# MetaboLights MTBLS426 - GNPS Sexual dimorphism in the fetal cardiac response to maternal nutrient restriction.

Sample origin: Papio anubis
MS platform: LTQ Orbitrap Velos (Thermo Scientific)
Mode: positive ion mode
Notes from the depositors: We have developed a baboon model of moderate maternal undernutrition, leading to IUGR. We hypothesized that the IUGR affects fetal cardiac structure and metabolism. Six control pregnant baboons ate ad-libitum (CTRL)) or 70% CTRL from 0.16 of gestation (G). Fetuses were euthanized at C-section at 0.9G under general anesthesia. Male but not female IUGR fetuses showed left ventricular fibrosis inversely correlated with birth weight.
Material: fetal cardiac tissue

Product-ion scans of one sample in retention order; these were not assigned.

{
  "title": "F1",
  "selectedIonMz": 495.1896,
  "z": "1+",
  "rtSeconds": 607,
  "mz": [195.125, 369.231, 402.389, 428.369, 433.969, 439.210, 477.195],
  "height": [3, 17, 9, 4, 34, 100, 3]
}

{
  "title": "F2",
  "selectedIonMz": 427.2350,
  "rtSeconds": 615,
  "mz": [128.896, 269.169, 287.246, 325.169, 325.845, 334.061, 334.742, 367.264, 409.202, 409.980, 418.805],
  "height": [2, 22, 4, 4, 4, 100, 25, 3, 4, 8, 4]
}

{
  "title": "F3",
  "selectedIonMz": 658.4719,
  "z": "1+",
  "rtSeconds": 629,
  "mz": [101.059, 102.067, 103.039, 103.075, 117.091, 121.086, 124.081, 131.070, 133.086, 147.065, 163.096, 175.096, 177.112, 184.073, 191.091, 207.122, 219.123, 221.139, 235.118, 473.258],
  "height": [4, 2, 100, 3, 2, 4, 2, 15, 77, 16, 6, 9, 24, 31, 5, 5, 3, 2, 4, 3]
}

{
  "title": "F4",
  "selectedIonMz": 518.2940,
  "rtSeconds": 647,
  "mz": [183.836, 251.985, 276.338, 291.247, 295.682, 324.088, 362.011, 400.863, 403.305, 418.919, 446.361, 448.915, 453.662, 454.700, 455.316, 456.546, 457.426, 458.355, 459.355, 462.232, 463.300, 464.653, 469.247, 472.732, 475.373, 477.436, 483.427, 495.404, 497.423, 500.417, 501.336, 502.490, 503.413, 508.133, 510.071],
  "height": [5, 3, 3, 2, 2, 2, 2, 2, 3, 3, 9, 3, 6, 5, 67, 10, 3, 4, 3, 3, 7, 5, 12, 4, 4, 2, 3, 2, 3, 38, 100, 5, 3, 3, 15]
}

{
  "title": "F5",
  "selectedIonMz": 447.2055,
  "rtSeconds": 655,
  "mz": [99.058, 141.112, 221.140, 273.226, 289.218, 301.227, 307.222, 313.294, 314.993, 327.195, 339.421, 347.746, 353.239, 354.344, 363.315, 379.412, 382.190, 384.993, 386.014, 387.016, 389.273, 390.259, 391.190, 392.212, 401.371, 405.136, 406.264, 411.500, 412.160, 424.322, 427.343, 429.381, 430.496, 431.292, 435.221, 439.372],
  "height": [7, 25, 5, 22, 21, 4, 12, 4, 6, 5, 4, 12, 57, 13, 5, 8, 7, 7, 12, 6, 10, 5, 100, 7, 4, 6, 6, 8, 10, 10, 7, 58, 11, 23, 6, 9]
}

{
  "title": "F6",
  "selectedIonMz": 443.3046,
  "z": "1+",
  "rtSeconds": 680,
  "mz": [111.962, 119.851, 125.097, 138.829, 156.118, 165.956, 194.815, 230.787, 241.154, 275.111, 334.783, 357.238, 402.136, 420.144],
  "height": [9, 10, 11, 11, 10, 12, 10, 11, 90, 34, 11, 100, 16, 16]
}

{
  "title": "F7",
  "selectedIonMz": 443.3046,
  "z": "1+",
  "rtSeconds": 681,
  "mz": [102.999, 116.996, 177.224, 199.134, 227.138, 241.198, 258.742, 270.798, 279.912, 319.059, 323.244, 324.683, 325.374, 351.184, 357.280, 358.690, 369.192, 380.833, 384.735, 385.373, 387.196, 389.364, 393.193, 396.700, 397.350, 398.299, 400.691, 401.335, 402.166, 413.442, 420.476, 425.362, 426.350, 427.700, 434.423, 435.375],
  "height": [3, 100, 2, 2, 3, 14, 2, 4, 3, 3, 3, 7, 5, 3, 40, 8, 2, 8, 31, 78, 2, 2, 4, 4, 3, 5, 2, 2, 3, 3, 4, 23, 9, 3, 7, 8]
}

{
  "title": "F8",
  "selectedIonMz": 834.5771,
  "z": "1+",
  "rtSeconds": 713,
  "mz": [103.039, 103.075, 117.091, 121.086, 131.070, 133.086, 147.065, 163.096, 175.096, 177.112, 184.073, 191.091, 207.123, 221.138, 235.117],
  "height": [100, 4, 3, 3, 12, 70, 15, 6, 6, 16, 4, 3, 5, 2, 3]
}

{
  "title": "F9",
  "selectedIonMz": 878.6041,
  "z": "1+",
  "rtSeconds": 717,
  "mz": [95.861, 103.039, 110.101, 124.998, 131.070, 132.011, 133.086, 147.065, 177.112, 184.073, 189.201, 232.893, 269.988, 342.349, 389.738, 445.786, 771.307, 866.332],
  "height": [3, 93, 2, 3, 9, 3, 37, 8, 7, 100, 2, 3, 2, 3, 2, 2, 2, 3]
}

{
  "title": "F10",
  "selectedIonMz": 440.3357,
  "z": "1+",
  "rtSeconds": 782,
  "mz": [123.052, 135.105, 145.049, 147.155, 149.158, 162.921, 177.155, 179.139, 187.118, 209.189, 219.197, 237.297, 243.283, 261.316, 265.184, 279.259, 283.256, 311.234, 321.284, 332.146, 339.958, 340.798, 348.887, 363.437, 380.252, 381.311, 422.448, 423.344, 432.251],
  "height": [3, 6, 10, 2, 5, 3, 3, 3, 3, 2, 14, 7, 11, 6, 3, 7, 6, 7, 2, 5, 4, 36, 3, 7, 2, 8, 17, 100, 4]
}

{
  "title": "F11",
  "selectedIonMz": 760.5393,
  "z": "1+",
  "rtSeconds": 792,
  "mz": [103.039, 103.075, 117.091, 121.086, 131.070, 133.086, 147.065, 163.096, 175.096, 177.112, 184.073, 191.091, 207.123, 235.118],
  "height": [100, 3, 2, 3, 14, 73, 14, 5, 9, 18, 87, 3, 5, 3]
}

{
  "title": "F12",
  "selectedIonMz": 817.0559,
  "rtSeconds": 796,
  "mz": [102.067, 113.060, 117.091, 124.081, 131.070, 133.086, 134.089, 146.094, 155.099, 175.096, 177.112, 178.115, 199.125, 221.138],
  "height": [12, 3, 6, 8, 7, 100, 15, 3, 7, 5, 34, 7, 4, 9]
}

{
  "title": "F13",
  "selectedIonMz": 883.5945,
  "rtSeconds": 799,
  "mz": [90.063, 102.067, 113.060, 117.091, 124.080, 131.070, 133.086, 134.089, 135.090, 146.094, 155.098, 159.101, 175.096, 177.112, 178.115, 199.125, 221.138, 222.141, 265.167],
  "height": [2, 11, 3, 6, 8, 7, 100, 16, 4, 4, 5, 2, 6, 33, 8, 5, 7, 2, 2]
}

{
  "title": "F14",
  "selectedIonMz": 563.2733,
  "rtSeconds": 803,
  "mz": [291.309, 305.032, 350.087, 363.342, 366.867, 384.040, 406.218, 421.981, 447.865, 454.482, 457.163, 459.051, 463.463, 464.340, 472.553, 477.375, 486.170, 487.379, 492.750, 494.480, 496.473, 501.735, 503.180, 504.433, 505.485, 506.193, 507.409, 509.562, 510.185, 513.393, 537.047, 544.590, 545.443, 546.332, 554.184, 554.969],
  "height": [9, 8, 14, 7, 7, 9, 10, 9, 9, 35, 7, 17, 49, 13, 11, 13, 8, 9, 100, 10, 10, 42, 14, 7, 22, 9, 26, 34, 31, 18, 10, 13, 31, 13, 11, 12]
}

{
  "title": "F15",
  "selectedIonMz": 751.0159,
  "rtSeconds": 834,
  "mz": [102.067, 113.059, 117.091, 124.080, 131.070, 133.086, 134.089, 135.090, 146.094, 155.099, 175.096, 177.112, 178.115, 199.125, 221.138, 222.141, 265.167],
  "height": [14, 2, 5, 9, 8, 100, 13, 3, 4, 6, 5, 36, 9, 6, 8, 3, 2]
}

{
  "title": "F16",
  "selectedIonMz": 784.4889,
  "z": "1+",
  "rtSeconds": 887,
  "mz": [184.097, 221.145, 397.341, 635.506, 679.110, 679.779, 693.464, 696.092, 697.739, 698.560, 713.740, 723.656, 724.475, 725.515, 767.000, 767.639, 768.349, 775.381],
  "height": [18, 3, 2, 3, 7, 4, 3, 3, 3, 2, 2, 3, 2, 6, 25, 100, 4, 3]
}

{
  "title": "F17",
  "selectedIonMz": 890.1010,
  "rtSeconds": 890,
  "mz": [102.067, 113.059, 117.091, 124.080, 131.070, 133.086, 134.089, 146.094, 155.099, 159.102, 175.096, 177.112, 178.115, 199.125, 221.138],
  "height": [12, 4, 6, 8, 8, 100, 14, 4, 6, 2, 6, 33, 6, 6, 8]
}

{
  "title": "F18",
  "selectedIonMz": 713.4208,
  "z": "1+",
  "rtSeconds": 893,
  "mz": [159.017, 216.111, 242.225, 298.237, 416.319, 459.420, 499.404, 525.472, 538.547, 581.485, 620.379],
  "height": [4, 72, 3, 65, 8, 4, 100, 3, 3, 28, 7]
}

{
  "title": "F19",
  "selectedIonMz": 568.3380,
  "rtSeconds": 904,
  "mz": [184.049, 497.012, 502.792, 550.456, 551.455],
  "height": [100, 7, 33, 94, 8]
}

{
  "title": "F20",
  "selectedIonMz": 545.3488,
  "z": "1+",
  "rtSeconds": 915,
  "mz": [184.049, 185.017, 472.465, 473.226, 478.381, 479.094, 526.484, 527.464, 528.617, 533.169],
  "height": [91, 17, 58, 11, 100, 8, 40, 65, 2, 19]
}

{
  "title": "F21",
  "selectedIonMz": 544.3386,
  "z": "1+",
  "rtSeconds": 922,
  "mz": [184.060, 466.459, 472.207, 478.187, 526.458, 532.870],
  "height": [100, 2, 8, 15, 80, 2]
}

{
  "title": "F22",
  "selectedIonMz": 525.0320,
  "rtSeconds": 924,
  "mz": [102.067, 117.091, 124.080, 131.070, 133.086, 134.089, 146.094, 155.099, 168.107, 175.096, 177.112, 178.115, 199.125, 221.138, 265.164, 309.190],
  "height": [26, 4, 18, 7, 100, 5, 8, 12, 3, 5, 47, 3, 11, 15, 4, 2]
}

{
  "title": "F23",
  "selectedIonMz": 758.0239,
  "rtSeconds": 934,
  "mz": [102.067, 113.059, 117.091, 124.080, 131.070, 133.086, 134.089, 135.090, 146.094, 155.099, 175.096, 177.112, 178.115, 199.125, 221.138, 265.164],
  "height": [14, 2, 5, 9, 7, 100, 15, 2, 4, 6, 6, 34, 7, 6, 8, 2]
}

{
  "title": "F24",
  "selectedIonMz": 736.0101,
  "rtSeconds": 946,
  "mz": [102.067, 113.059, 117.091, 124.080, 131.070, 133.086, 134.089, 146.094, 155.099, 175.096, 177.112, 178.115, 199.125, 221.138],
  "height": [17, 3, 6, 12, 7, 100, 13, 5, 8, 5, 37, 6, 5, 8]
}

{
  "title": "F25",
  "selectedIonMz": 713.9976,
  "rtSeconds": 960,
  "mz": [102.067, 113.059, 117.091, 124.080, 131.070, 133.086, 134.089, 146.094, 155.099, 175.096, 177.112, 178.115, 221.139],
  "height": [18, 3, 5, 11, 6, 100, 14, 4, 5, 4, 23, 5, 3]
}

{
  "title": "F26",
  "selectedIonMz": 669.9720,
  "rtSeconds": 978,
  "mz": [102.067, 117.091, 124.080, 131.070, 133.086, 134.089, 135.090, 146.094, 155.099, 175.096, 177.112, 178.115, 199.125, 221.138, 222.141, 265.163],
  "height": [14, 4, 11, 7, 100, 16, 2, 3, 8, 4, 38, 9, 6, 9, 3, 3]
}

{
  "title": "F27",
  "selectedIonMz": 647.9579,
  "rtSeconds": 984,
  "mz": [102.067, 113.060, 115.075, 117.091, 124.080, 131.070, 133.086, 134.089, 146.094, 155.099, 175.096, 177.112, 178.115, 221.138],
  "height": [25, 3, 2, 6, 13, 7, 100, 12, 6, 5, 4, 28, 5, 5]
}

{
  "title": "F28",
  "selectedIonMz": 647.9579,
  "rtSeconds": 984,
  "mz": [251.899, 538.862, 539.553, 547.700, 548.485, 570.781, 576.497],
  "height": [2, 2, 3, 55, 5, 14, 100]
}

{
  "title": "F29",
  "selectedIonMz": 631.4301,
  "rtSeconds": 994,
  "mz": [101.059, 102.067, 103.039, 103.075, 109.057, 113.060, 117.091, 124.080, 129.054, 131.070, 133.086, 134.089, 146.094, 147.065, 153.083, 155.099, 175.096, 177.112, 184.073, 191.091, 199.125, 206.115, 219.123, 221.138, 235.118, 265.165, 279.142],
  "height": [2, 12, 42, 3, 8, 3, 4, 8, 4, 15, 100, 3, 4, 16, 8, 8, 10, 38, 4, 11, 6, 3, 3, 13, 6, 2, 2]
}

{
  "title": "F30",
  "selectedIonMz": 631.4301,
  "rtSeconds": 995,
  "mz": [177.091, 199.065, 221.103, 265.247, 340.177, 481.161, 501.027, 502.126, 503.141, 514.443, 515.086, 523.081, 523.920, 525.145, 532.045, 613.914, 614.613],
  "height": [2, 3, 4, 3, 3, 3, 3, 2, 8, 10, 2, 58, 3, 3, 100, 10, 5]
}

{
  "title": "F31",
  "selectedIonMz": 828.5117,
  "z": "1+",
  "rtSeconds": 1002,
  "mz": [184.009, 713.217, 722.267, 723.497, 769.559, 784.506, 792.689, 810.655, 811.691],
  "height": [5, 2, 4, 3, 5, 4, 12, 100, 52]
}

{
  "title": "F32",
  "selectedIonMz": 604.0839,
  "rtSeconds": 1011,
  "mz": [102.067, 111.073, 117.091, 124.080, 131.070, 133.086, 134.089, 146.094, 155.099, 175.096, 177.112, 178.115, 199.125, 221.138, 222.141, 265.164],
  "height": [23, 2, 4, 15, 7, 100, 11, 7, 11, 5, 43, 6, 9, 13, 2, 3]
}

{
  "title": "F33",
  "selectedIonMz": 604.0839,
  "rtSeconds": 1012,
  "mz": [503.301, 504.008, 526.775, 532.496],
  "height": [6, 12, 17, 100]
}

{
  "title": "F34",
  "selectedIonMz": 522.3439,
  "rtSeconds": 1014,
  "mz": [184.021, 185.013, 185.991, 413.123, 413.867, 422.153, 422.827, 502.410, 503.471, 504.427, 513.330],
  "height": [15, 7, 4, 33, 15, 26, 6, 4, 6, 100, 4]
}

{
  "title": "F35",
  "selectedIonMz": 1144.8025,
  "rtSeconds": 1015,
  "mz": [353.369, 397.303, 574.497, 901.745, 943.684, 944.774, 945.721, 1127.944],
  "height": [2, 2, 2, 2, 9, 53, 100, 13]
}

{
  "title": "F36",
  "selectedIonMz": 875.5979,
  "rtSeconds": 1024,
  "mz": [102.067, 113.060, 117.091, 124.080, 131.070, 133.086, 134.089, 135.090, 146.094, 155.099, 175.096, 177.112, 178.115, 184.073, 199.125, 221.139, 222.141],
  "height": [13, 4, 8, 9, 9, 100, 20, 3, 4, 6, 7, 32, 7, 2, 3, 7, 2]
}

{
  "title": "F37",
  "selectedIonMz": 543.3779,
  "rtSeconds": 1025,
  "mz": [251.720, 273.785, 413.141, 414.976, 426.502, 435.000, 435.868, 443.955, 451.022, 484.391, 526.134, 534.809],
  "height": [4, 2, 2, 4, 22, 100, 4, 95, 2, 3, 24, 3]
}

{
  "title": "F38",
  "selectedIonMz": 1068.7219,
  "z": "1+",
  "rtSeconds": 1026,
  "mz": [103.039, 103.075, 117.091, 121.086, 131.070, 133.086, 147.065, 175.096, 177.112, 191.091, 677.207],
  "height": [100, 3, 4, 2, 8, 50, 15, 3, 7, 7, 2]
}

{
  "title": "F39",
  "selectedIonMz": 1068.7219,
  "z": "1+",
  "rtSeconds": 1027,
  "mz": [279.132, 309.222, 323.167, 353.307, 367.246, 397.262, 411.365, 441.412, 455.300, 485.429, 499.387, 529.415, 543.443, 587.503, 631.424, 675.466, 719.598, 763.516, 767.714, 781.595, 807.611, 811.579, 825.590, 851.572, 869.580, 1033.837, 1051.839],
  "height": [4, 3, 3, 2, 3, 4, 3, 3, 3, 3, 4, 3, 3, 3, 5, 4, 4, 4, 3, 4, 4, 5, 4, 29, 100, 43, 2]
}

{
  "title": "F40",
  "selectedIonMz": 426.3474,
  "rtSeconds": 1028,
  "mz": [109.149, 125.031, 149.049, 157.052, 161.083, 162.068, 165.102, 167.175, 175.147, 176.162, 179.174, 181.144, 190.232, 193.203, 194.097, 243.163, 245.203, 246.210, 247.257, 256.153, 263.192, 264.221, 265.221, 268.225, 269.259, 270.247, 271.236, 282.235, 283.271, 285.245, 296.224, 297.301, 311.294, 333.853, 366.375, 367.354],
  "height": [18, 16, 15, 23, 15, 15, 27, 22, 18, 26, 26, 15, 18, 26, 21, 16, 39, 100, 68, 38, 29, 45, 24, 17, 19, 45, 15, 26, 20, 21, 35, 22, 15, 58, 72, 49]
}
